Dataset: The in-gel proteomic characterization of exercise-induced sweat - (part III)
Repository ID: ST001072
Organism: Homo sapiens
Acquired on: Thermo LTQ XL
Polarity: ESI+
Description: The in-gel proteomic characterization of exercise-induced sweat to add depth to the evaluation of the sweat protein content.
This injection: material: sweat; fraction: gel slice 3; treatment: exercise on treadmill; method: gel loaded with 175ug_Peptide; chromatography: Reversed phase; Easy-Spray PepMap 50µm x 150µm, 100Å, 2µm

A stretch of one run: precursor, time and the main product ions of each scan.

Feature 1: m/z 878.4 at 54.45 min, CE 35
<pre>
861.4;534
860.7;446
860.0;999
859.3;272
858.0;237
850.4;523
841.9;350
834.3;121
833.6;126
832.6;120
831.7;266
818.5;204
784.0;105
779.5;93
765.5;390
764.4;88
763.6;239
761.4;130
749.6;102
748.4;142
743.0;92
741.8;201
</pre>

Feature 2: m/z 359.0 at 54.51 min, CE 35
<pre>
342.1;87
341.1;999
340.3;240
339.0;116
331.2;75
330.5;52
323.2;66
322.5;52
318.0;170
317.2;50
315.0;99
314.3;41
303.2;42
264.3;42
212.1;60
</pre>

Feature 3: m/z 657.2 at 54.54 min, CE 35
<pre>
639.9;190
639.0;999
638.3;308
636.9;299
628.4;66
621.1;177
618.9;107
613.5;171
612.6;134
610.7;138
599.2;81
598.0;104
597.2;64
594.3;75
564.0;60
563.0;165
542.8;172
521.0;104
366.0;807
292.0;167
274.0;208
204.1;250
</pre>

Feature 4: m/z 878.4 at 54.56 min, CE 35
<pre>
863.9;89
861.5;554
860.4;999
859.6;577
858.0;129
850.5;259
849.8;100
843.4;139
842.3;153
841.6;273
840.0;138
833.6;128
832.8;181
831.8;124
818.8;181
805.8;89
765.6;256
764.0;211
762.5;102
761.3;138
742.3;99
741.6;108
</pre>

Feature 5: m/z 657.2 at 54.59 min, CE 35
<pre>
656.9;64
640.2;201
639.0;999
638.1;110
637.1;136
636.5;50
620.9;262
618.9;101
613.1;125
612.3;87
611.1;179
599.2;110
597.8;79
563.7;90
562.9;112
543.3;79
528.8;56
521.1;75
366.2;653
291.9;111
274.2;184
204.1;278
</pre>

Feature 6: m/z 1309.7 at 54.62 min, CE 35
<pre>
1293.7;200
1292.7;999
1291.7;563
1290.8;173
1282.9;198
1279.0;105
1274.5;251
1273.6;382
1260.0;158
1246.7;156
1244.1;139
1237.2;103
1181.7;143
1173.8;162
1172.5;97
1165.0;109
1118.7;95
1051.2;92
954.7;90
841.1;101
711.3;251
710.4;814
</pre>

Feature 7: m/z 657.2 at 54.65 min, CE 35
<pre>
640.1;56
639.1;999
638.2;226
637.1;126
629.1;55
621.9;47
620.9;243
619.3;58
614.1;54
613.1;97
612.2;66
611.1;87
597.8;88
596.7;48
562.8;120
543.2;93
542.5;101
520.9;63
366.1;459
291.9;126
274.1;117
204.0;244
</pre>

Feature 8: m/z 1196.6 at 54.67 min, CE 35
<pre>
1179.7;483
1178.6;575
1177.8;222
1176.0;132
1172.8;125
1166.2;83
1161.7;104
1160.0;89
1156.7;67
1152.4;66
1149.0;121
1131.8;100
1117.9;64
1107.7;67
1096.5;80
1092.2;67
1081.7;69
1060.2;68
987.1;66
710.6;999
553.1;71
416.3;64
</pre>

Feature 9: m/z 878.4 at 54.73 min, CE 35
<pre>
861.5;606
860.6;522
859.7;999
857.7;85
850.6;286
849.5;100
843.5;129
841.7;229
833.5;247
832.6;81
831.7;145
820.1;68
818.8;156
817.8;75
805.7;65
765.5;130
763.8;327
761.5;112
747.6;82
741.4;73
666.3;101
664.4;63
</pre>

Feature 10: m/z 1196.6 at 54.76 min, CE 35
<pre>
1179.5;626
1178.6;703
1177.9;248
1175.6;177
1171.6;117
1164.2;65
1161.9;107
1161.2;193
1160.3;127
1151.9;80
1149.9;114
1141.4;152
1136.9;71
1131.7;118
1052.9;83
1042.6;68
922.3;64
910.3;117
875.7;80
710.4;999
693.2;69
581.5;65
</pre>

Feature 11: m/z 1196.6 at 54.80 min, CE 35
<pre>
1179.7;361
1178.6;702
1177.6;196
1176.1;78
1166.5;41
1162.4;56
1160.4;118
1157.2;53
1151.8;154
1149.9;122
1148.5;81
1138.7;50
1131.9;47
1121.8;51
1028.6;44
825.6;49
808.6;50
729.1;46
710.5;999
709.2;44
580.2;49
452.2;52
</pre>

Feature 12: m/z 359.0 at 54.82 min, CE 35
<pre>
358.7;101
342.1;70
341.0;999
340.4;264
339.2;99
331.1;104
330.2;49
323.1;53
321.0;43
318.1;108
317.3;55
315.1;126
313.2;60
299.2;55
288.0;44
270.2;74
269.1;41
</pre>

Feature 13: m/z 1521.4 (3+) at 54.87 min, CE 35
<pre>
1904.2;529
1891.7;565
1867.6;366
1844.0;434
1502.0;732
1493.8;491
1491.3;412
1479.7;728
1478.7;487
1476.3;999
1475.7;465
1474.6;564
1473.4;468
1472.1;391
1459.6;548
1412.8;289
1406.9;327
1296.7;491
1286.7;370
1145.8;366
1105.7;293
752.3;443
</pre>

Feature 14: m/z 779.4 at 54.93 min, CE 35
<pre>
762.3;321
761.1;999
760.3;175
759.0;225
751.4;216
743.8;95
742.8;268
741.0;90
734.8;109
733.6;66
732.9;80
719.8;194
719.0;55
685.1;61
666.4;105
665.3;81
664.5;290
647.3;89
643.1;61
551.4;95
534.3;55
480.5;70
</pre>

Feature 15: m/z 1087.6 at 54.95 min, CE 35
<pre>
1069.7;330
1068.8;478
1067.3;114
1066.4;86
1062.3;138
1050.8;266
1049.0;141
1043.0;96
1040.7;69
1037.7;81
1014.6;78
994.0;68
987.4;102
972.9;214
952.7;91
951.1;90
843.7;86
840.4;183
798.8;79
750.2;75
728.4;999
368.3;89
</pre>

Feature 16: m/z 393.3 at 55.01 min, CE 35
<pre>
376.0;191
375.0;999
374.4;244
372.9;130
365.4;47
364.7;64
357.0;107
353.0;52
352.1;130
351.4;70
350.2;81
349.1;116
348.1;73
347.0;76
337.1;44
335.2;64
333.1;47
300.0;44
298.4;49
294.6;44
281.2;56
</pre>

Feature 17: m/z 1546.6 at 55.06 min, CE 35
<pre>
1527.8;197
1526.6;180
1524.8;225
1523.6;151
1522.1;601
1519.9;999
1518.9;181
1512.7;328
1511.1;122
1510.2;234
1509.3;141
1507.0;397
1502.4;139
1501.6;164
1494.7;217
1486.9;130
1473.0;206
1428.0;197
1393.8;358
1318.7;135
1222.2;113
733.1;187
</pre>

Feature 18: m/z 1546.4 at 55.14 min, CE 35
<pre>
1530.4;999
1529.1;137
1527.3;339
1524.2;280
1519.5;885
1510.2;128
1509.6;325
1498.4;114
1494.7;296
1472.5;224
1427.6;105
1424.5;264
1388.8;129
1382.6;242
1363.3;388
1316.3;525
1143.7;107
1120.2;75
1058.0;170
967.8;114
944.5;114
556.4;150
</pre>

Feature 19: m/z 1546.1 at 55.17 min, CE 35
<pre>
1527.7;999
1527.1;231
1509.4;116
1503.2;251
1498.7;243
1494.8;123
1491.6;550
1484.8;114
1471.2;198
1467.0;152
1464.6;202
1433.7;163
1415.9;408
1412.1;651
1348.3;267
1342.4;280
1324.9;129
1226.7;194
1055.8;114
1005.4;104
757.4;238
749.2;142
</pre>

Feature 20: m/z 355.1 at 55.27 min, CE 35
<pre>
339.0;70
337.9;114
337.1;618
336.4;279
335.1;91
327.2;68
319.0;42
314.0;102
311.0;87
310.0;52
309.1;75
285.1;139
267.1;999
266.4;62
</pre>

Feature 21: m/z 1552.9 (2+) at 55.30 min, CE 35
<pre>
1934.3;480
1756.9;247
1655.0;221
1620.0;177
1619.0;999
1593.0;523
1534.2;283
1525.7;307
1517.8;190
1516.0;186
1416.7;184
1369.8;176
1258.8;384
1258.0;354
1257.1;220
1240.5;342
1208.7;367
1103.6;196
1085.8;504
1032.9;235
777.5;229
592.4;184
</pre>

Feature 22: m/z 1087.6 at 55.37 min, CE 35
<pre>
1074.0;154
1070.8;513
1069.9;557
1069.1;141
1061.0;141
1051.8;174
1049.5;107
1044.7;140
1044.0;125
1041.9;345
1027.8;108
952.0;89
942.5;102
941.7;105
867.8;88
840.6;141
827.6;87
778.1;153
729.5;287
728.4;999
727.2;112
481.4;153
</pre>

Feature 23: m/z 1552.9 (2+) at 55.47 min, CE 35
<pre>
1976.0;336
1905.3;243
1896.2;183
1664.1;544
1534.4;309
1516.7;380
1505.1;268
1501.2;261
1500.2;185
1490.6;275
1467.9;230
1455.7;228
1438.6;185
1399.5;190
1372.7;227
1274.1;190
1257.7;999
1204.3;220
1118.0;231
1115.3;208
994.6;406
853.6;187
</pre>

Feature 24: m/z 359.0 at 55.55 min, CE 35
<pre>
358.9;110
342.0;114
341.0;999
340.3;264
339.0;151
331.1;94
330.2;42
328.9;43
323.0;101
318.1;118
317.3;69
315.9;44
315.0;119
313.1;80
303.1;43
299.2;41
265.0;54
244.1;48
</pre>

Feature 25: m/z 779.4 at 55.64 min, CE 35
<pre>
762.4;373
761.1;999
760.3;85
758.7;144
751.0;108
743.6;58
742.9;204
740.8;104
735.2;95
734.0;104
733.0;127
720.0;64
719.3;117
716.9;55
685.0;63
666.3;77
665.2;98
664.3;94
646.4;65
643.1;78
551.3;113
480.3;63
</pre>

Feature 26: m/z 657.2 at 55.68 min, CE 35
<pre>
656.9;60
640.2;68
639.0;999
638.2;153
636.9;190
621.1;246
620.4;76
613.2;153
612.3;59
610.6;65
598.0;99
596.9;97
562.8;141
560.9;61
543.3;112
542.5;63
521.3;102
366.1;674
365.5;75
292.2;130
274.1;230
204.1;256
</pre>

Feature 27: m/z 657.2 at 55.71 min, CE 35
<pre>
639.1;999
638.4;227
637.7;65
637.0;245
636.3;64
628.7;120
620.9;321
616.0;82
613.7;87
612.9;202
611.4;65
610.6;85
598.9;92
596.9;74
563.9;66
563.0;165
542.9;144
521.0;73
366.0;714
292.0;86
274.1;202
204.0;262
</pre>

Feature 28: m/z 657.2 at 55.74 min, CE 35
<pre>
639.9;200
639.1;999
638.5;500
637.0;359
628.8;88
626.1;63
621.0;390
613.4;74
612.7;193
611.2;104
597.6;167
583.5;62
571.8;82
563.1;116
562.5;67
560.9;69
543.1;173
521.0;140
366.2;779
292.1;99
274.1;243
204.1;274
</pre>

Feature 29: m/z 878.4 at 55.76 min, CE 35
<pre>
861.3;526
860.5;999
859.8;895
859.1;381
857.8;186
850.3;234
849.2;97
841.8;473
839.6;80
833.7;210
832.9;91
831.7;269
818.8;258
791.9;69
765.3;310
764.2;147
763.6;176
761.2;77
748.6;101
746.4;77
742.6;118
666.5;108
</pre>

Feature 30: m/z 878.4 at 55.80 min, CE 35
<pre>
861.5;671
860.5;999
859.7;831
858.7;127
857.6;158
850.6;281
849.8;120
842.0;437
834.3;135
833.5;94
832.6;184
831.8;213
818.8;192
817.8;94
816.6;108
814.1;84
804.2;95
765.5;357
763.7;379
761.3;121
741.6;105
721.5;88
</pre>

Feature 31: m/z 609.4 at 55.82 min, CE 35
<pre>
592.1;264
591.1;999
590.4;343
589.2;197
588.5;80
581.2;85
573.2;194
572.4;102
567.8;85
566.3;69
565.1;157
562.6;103
552.4;60
549.7;80
548.5;47
536.9;73
515.7;61
514.9;187
513.0;63
509.1;50
494.9;133
481.0;58
</pre>

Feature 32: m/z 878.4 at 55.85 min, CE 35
<pre>
861.3;974
860.5;909
859.7;999
858.2;309
850.6;399
850.0;195
848.3;126
842.9;185
842.0;487
840.1;190
834.4;101
833.5;195
831.5;150
818.8;333
815.7;126
814.5;102
779.3;121
765.4;499
764.3;377
763.5;200
749.7;121
741.9;195
</pre>

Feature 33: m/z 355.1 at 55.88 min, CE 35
<pre>
354.8;61
338.1;50
337.0;805
336.2;123
335.0;119
326.9;99
319.1;84
313.9;120
311.2;97
310.3;83
297.1;51
285.0;86
266.9;999
260.9;57
</pre>

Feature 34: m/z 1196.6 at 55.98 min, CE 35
<pre>
1181.3;176
1179.9;398
1178.9;788
1178.1;458
1162.8;94
1162.1;218
1160.8;105
1154.7;134
1152.5;103
1148.7;98
1144.1;90
1139.2;85
1131.6;93
1118.7;108
1082.9;98
1081.7;199
1060.2;119
1054.3;91
710.4;999
500.9;94
480.5;85
469.2;121
</pre>

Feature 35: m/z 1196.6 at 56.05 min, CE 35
<pre>
1187.4;72
1179.7;436
1178.9;475
1177.9;595
1176.1;212
1163.9;84
1162.9;151
1161.9;109
1157.4;66
1150.6;179
1148.0;119
1145.4;81
1121.4;72
1082.5;98
1081.6;154
1060.7;86
951.5;61
949.3;69
825.5;102
710.5;999
692.6;157
684.0;100
</pre>

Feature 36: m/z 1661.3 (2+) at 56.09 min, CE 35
<pre>
1954.8;355
1915.5;147
1643.7;85
1640.8;51
1632.4;912
1630.6;356
1616.8;81
1597.6;131
1595.6;74
1586.5;71
1577.0;999
1572.6;148
1560.3;163
1558.4;110
1523.9;194
1513.7;85
1407.2;94
1356.7;98
1283.9;68
1170.6;56
754.7;78
716.4;80
</pre>

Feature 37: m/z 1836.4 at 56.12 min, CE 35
<pre>
1799.7;92
1789.8;131
1738.8;267
1707.9;203
1695.9;143
1660.5;104
1641.8;999
1630.0;352
1307.5;71
1155.0;46
1091.1;70
</pre>

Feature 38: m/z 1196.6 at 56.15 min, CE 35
<pre>
1179.6;562
1178.5;880
1177.5;421
1176.6;127
1175.6;93
1162.8;101
1161.8;120
1160.9;135
1160.0;158
1151.8;80
1139.4;124
1131.7;123
1124.3;144
1081.9;143
1080.8;112
1060.9;192
1049.7;100
992.3;176
929.9;83
710.4;999
571.4;98
565.3;105
</pre>

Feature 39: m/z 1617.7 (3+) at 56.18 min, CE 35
<pre>
1765.6;83
1752.4;41
1599.1;108
1595.3;61
1571.7;99
1520.1;999
1508.8;52
1503.5;129
1471.5;201
1465.7;95
1434.7;74
1225.7;41
1189.4;52
533.3;47
</pre>

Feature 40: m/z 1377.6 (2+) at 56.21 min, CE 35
<pre>
1738.9;280
1683.1;245
1646.4;277
1617.0;576
1568.4;310
1497.7;288
1359.2;838
1352.8;602
1341.9;377
1340.7;999
1339.0;605
1336.8;250
1336.2;284
1317.9;287
1313.6;349
1297.1;267
1276.6;221
1270.3;513
1262.7;215
1240.6;285
1172.8;300
980.2;229
</pre>

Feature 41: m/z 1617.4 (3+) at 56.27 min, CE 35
<pre>
1821.5;641
1682.8;999
1656.5;798
1585.6;365
1582.5;544
1580.6;268
1577.8;566
1568.9;581
1553.7;793
1520.0;559
1514.0;685
1480.8;840
1479.1;627
1477.3;356
1460.8;257
1422.7;629
1418.0;373
1402.0;355
1356.6;373
1276.9;471
1246.4;455
1125.0;585
</pre>

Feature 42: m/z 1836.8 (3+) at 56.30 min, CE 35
<pre>
1891.9;77
1815.8;128
1786.5;164
1773.2;73
1753.6;57
1739.5;164
1738.7;999
1647.5;237
1642.2;548
1641.6;695
1587.5;273
1583.2;109
1580.7;42
1398.2;40
1313.2;82
940.4;53
</pre>

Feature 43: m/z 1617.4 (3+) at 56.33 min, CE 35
<pre>
1752.8;83
1593.6;48
1544.6;40
1521.2;57
1520.3;999
1510.7;56
1471.7;466
1398.7;77
1295.9;40
</pre>

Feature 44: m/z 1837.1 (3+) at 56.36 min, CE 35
<pre>
1807.2;167
1739.3;292
1643.3;73
1642.0;999
1593.3;114
1588.0;92
</pre>

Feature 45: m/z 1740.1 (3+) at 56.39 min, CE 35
<pre>
1657.7;62
1643.0;67
1642.1;999
1619.0;44
1593.4;141
1561.0;60
1466.7;43
1368.9;42
</pre>

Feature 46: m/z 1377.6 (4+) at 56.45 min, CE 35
<pre>
1701.2;269
1693.0;275
1464.8;982
1417.3;311
1408.4;341
1359.9;251
1358.9;999
1358.1;406
1355.5;379
1340.9;569
1338.9;206
1332.4;188
1331.0;255
1321.0;310
1304.4;356
1296.9;223
1280.1;355
1263.0;303
1251.3;264
1196.6;190
692.4;217
478.2;209
</pre>

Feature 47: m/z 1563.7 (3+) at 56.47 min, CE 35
<pre>
1766.8;92
1752.5;80
1725.8;46
1679.5;44
1545.2;76
1542.8;53
1541.3;141
1537.3;184
1534.7;59
1499.4;199
1466.2;999
1447.9;64
1418.0;66
1417.4;119
1391.7;63
1332.2;56
1309.8;59
1177.4;41
744.2;52
619.9;52
</pre>

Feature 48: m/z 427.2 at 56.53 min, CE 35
<pre>
410.0;157
409.1;999
408.3;171
407.1;129
399.2;80
398.5;42
390.9;84
386.9;52
385.7;97
383.5;65
382.6;55
371.2;42
369.1;51
355.1;49
343.2;41
332.9;133
</pre>

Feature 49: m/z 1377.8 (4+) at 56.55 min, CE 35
<pre>
1762.0;240
1714.5;247
1616.7;616
1563.0;320
1520.0;209
1484.3;636
1359.5;999
1358.8;424
1350.9;439
1341.0;179
1318.3;193
1313.1;296
1304.4;366
1295.0;194
1263.8;649
1262.8;250
1233.8;289
1197.8;161
1050.7;197
1041.8;195
1040.8;239
468.4;190
</pre>

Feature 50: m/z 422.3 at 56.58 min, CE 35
<pre>
422.0;47
405.0;256
404.1;505
403.4;222
402.0;67
394.2;103
392.2;43
387.3;999
386.7;110
381.1;142
379.1;69
377.9;72
369.3;907
362.3;57
329.1;59
</pre>

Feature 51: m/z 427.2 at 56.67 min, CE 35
<pre>
427.0;90
410.1;132
409.1;999
408.4;237
407.5;52
406.8;78
399.2;77
391.0;144
385.9;104
384.2;85
383.1;134
382.4;66
381.2;57
369.2;42
368.2;63
366.7;42
363.9;42
333.1;141
312.7;46
</pre>

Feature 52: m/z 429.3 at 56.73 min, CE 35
<pre>
428.9;102
412.0;137
411.1;999
410.3;238
409.1;177
402.1;67
401.2;66
392.9;88
388.1;47
387.3;48
384.9;173
371.0;76
369.7;43
358.1;47
356.6;47
345.0;42
341.1;448
335.1;72
314.9;44
</pre>

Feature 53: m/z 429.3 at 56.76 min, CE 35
<pre>
412.2;108
411.1;999
410.3;285
409.0;162
408.4;43
401.0;71
393.0;160
391.2;60
387.9;91
384.9;129
383.1;67
374.6;80
371.1;51
369.2;44
341.0;395
335.1;114
317.0;42
</pre>

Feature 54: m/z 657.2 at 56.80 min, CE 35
<pre>
656.9;152
639.4;610
638.6;999
637.5;172
636.7;238
621.3;313
620.5;117
619.2;177
613.2;149
610.8;77
598.0;70
596.3;65
594.0;87
563.2;143
543.2;245
542.6;211
520.9;111
445.2;124
366.2;616
292.1;74
274.0;117
204.1;254
</pre>

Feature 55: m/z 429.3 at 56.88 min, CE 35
<pre>
429.0;53
412.2;111
411.1;999
410.2;341
409.0;141
401.2;77
399.2;50
393.2;123
388.0;41
385.2;49
384.4;64
369.2;101
341.0;318
335.1;59
</pre>

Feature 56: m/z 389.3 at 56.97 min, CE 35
<pre>
371.3;999
370.6;203
353.2;759
348.0;59
345.2;55
335.3;300
317.2;62
271.1;132
</pre>

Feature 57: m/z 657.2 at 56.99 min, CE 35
<pre>
639.2;999
638.3;459
637.1;246
636.3;96
621.2;347
620.4;81
619.0;208
613.2;82
612.4;111
611.1;96
598.2;61
597.6;98
594.2;66
584.8;73
583.3;84
563.1;78
543.0;242
521.4;101
366.1;527
292.1;112
274.1;171
204.1;152
</pre>

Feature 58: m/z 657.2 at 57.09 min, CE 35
<pre>
640.2;80
639.1;999
638.4;323
637.2;152
636.4;88
622.1;67
621.1;209
619.1;95
613.1;138
611.1;76
599.1;76
597.9;64
597.2;113
562.9;116
560.8;75
543.4;119
542.7;117
520.9;74
366.2;594
292.0;118
274.1;142
204.0;188
</pre>

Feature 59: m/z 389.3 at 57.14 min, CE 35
<pre>
371.2;999
370.4;149
369.0;50
353.4;580
352.7;79
347.8;76
345.2;68
335.3;222
317.2;48
295.0;55
271.1;74
</pre>

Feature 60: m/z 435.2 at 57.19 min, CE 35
<pre>
418.0;149
417.1;999
416.3;336
415.1;287
407.2;145
400.2;51
399.1;161
398.3;78
397.0;63
393.6;142
391.0;205
390.2;65
389.2;64
380.8;62
379.2;479
378.4;188
377.0;90
375.2;70
341.0;106
322.9;93
213.0;65
183.0;180
</pre>

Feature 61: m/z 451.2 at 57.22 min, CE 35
<pre>
434.1;127
433.2;999
432.5;169
431.2;67
423.2;44
415.1;116
410.0;52
408.0;45
407.1;107
395.2;166
357.0;56
</pre>

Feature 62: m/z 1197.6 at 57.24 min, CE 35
<pre>
1180.5;209
1179.4;999
1178.5;309
1177.3;103
1176.5;99
1166.6;90
1161.9;96
1160.9;144
1158.5;61
1152.9;106
1148.4;58
1139.3;61
1135.8;63
1131.7;72
1123.0;86
1082.8;93
1064.6;87
1048.9;59
825.6;80
711.5;406
710.4;774
692.7;70
</pre>

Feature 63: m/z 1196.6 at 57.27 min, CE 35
<pre>
1179.6;771
1178.7;999
1177.8;333
1175.6;153
1166.7;76
1161.8;126
1159.9;208
1151.2;82
1149.3;82
1136.0;101
1132.6;90
1131.5;235
1121.6;88
1081.7;132
1060.0;85
982.7;73
858.1;90
825.4;110
823.7;87
710.5;802
580.4;75
452.1;74
</pre>
